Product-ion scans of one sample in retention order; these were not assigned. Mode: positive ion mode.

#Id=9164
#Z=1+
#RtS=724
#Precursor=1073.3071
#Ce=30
mz=91.058 int=24
mz=149.045 int=30
mz=167.055 int=17
mz=225.042 int=17
mz=281.050 int=19
mz=285.009 int=75
mz=286.009 int=21
mz=299.061 int=53
mz=300.061 int=19
mz=341.017 int=23
mz=355.069 int=100
mz=356.069 int=49
mz=359.027 int=75
mz=360.028 int=33

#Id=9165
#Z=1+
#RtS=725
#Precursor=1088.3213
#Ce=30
mz=91.058 int=78
mz=167.056 int=52
mz=225.042 int=32
mz=285.009 int=94
mz=287.006 int=29
mz=299.061 int=71
mz=355.069 int=84
mz=356.070 int=48
mz=357.067 int=35
mz=359.028 int=100
mz=360.026 int=35
mz=361.026 int=33
mz=704.350 int=65
mz=1004.604 int=27

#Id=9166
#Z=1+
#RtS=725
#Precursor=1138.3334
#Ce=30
mz=83.061 int=100
mz=84.064 int=4

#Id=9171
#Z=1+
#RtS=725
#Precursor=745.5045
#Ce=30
mz=83.061 int=100
mz=355.299 int=5
mz=384.325 int=50
mz=401.352 int=18

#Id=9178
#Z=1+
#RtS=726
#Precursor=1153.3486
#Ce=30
mz=97.076 int=100
mz=98.080 int=8
mz=213.259 int=10

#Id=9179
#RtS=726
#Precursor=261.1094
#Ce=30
mz=74.938 int=7
mz=183.206 int=6
mz=253.905 int=7
mz=255.142 int=7
mz=261.109 int=100

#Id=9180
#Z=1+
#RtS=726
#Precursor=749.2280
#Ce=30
mz=83.061 int=100
mz=184.074 int=4
mz=385.329 int=7
mz=699.487 int=5

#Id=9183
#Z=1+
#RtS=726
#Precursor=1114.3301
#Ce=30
mz=91.058 int=60
mz=149.045 int=29
mz=167.055 int=40
mz=223.063 int=14
mz=268.977 int=14
mz=285.009 int=73
mz=299.061 int=34
mz=344.975 int=44
mz=355.069 int=41
mz=359.028 int=100
mz=400.984 int=21
mz=415.036 int=22
mz=418.994 int=39
mz=699.240 int=13

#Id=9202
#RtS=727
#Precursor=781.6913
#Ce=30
mz=83.061 int=5
mz=97.076 int=100

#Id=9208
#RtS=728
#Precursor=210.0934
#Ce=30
mz=51.967 int=22
mz=52.917 int=20
mz=59.050 int=22
mz=78.019 int=22
mz=89.074 int=18
mz=166.919 int=21
mz=168.077 int=100
mz=185.120 int=19
mz=193.133 int=47

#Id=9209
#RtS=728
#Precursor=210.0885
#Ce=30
mz=59.050 int=24
mz=90.875 int=14
mz=95.105 int=16
mz=118.936 int=18
mz=138.079 int=17
mz=159.178 int=16
mz=168.076 int=100
mz=193.133 int=24

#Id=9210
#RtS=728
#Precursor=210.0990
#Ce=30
mz=64.910 int=16
mz=68.019 int=16
mz=104.050 int=17
mz=106.117 int=16
mz=128.171 int=18
mz=128.958 int=20
mz=168.076 int=100
mz=178.995 int=20
mz=189.097 int=17

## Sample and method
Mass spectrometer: Thermo Q Exactive HF-X Orbitrap
Run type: pooled QC
Method: reversed phase C30, polarity switching
This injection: chromatography: Reversed phase; Thermo Accucore C30 (150 x 2.1 mm, 2.6 µm); sample source: Plasma VLDL Fraction; material: Blood (plasma)
Study: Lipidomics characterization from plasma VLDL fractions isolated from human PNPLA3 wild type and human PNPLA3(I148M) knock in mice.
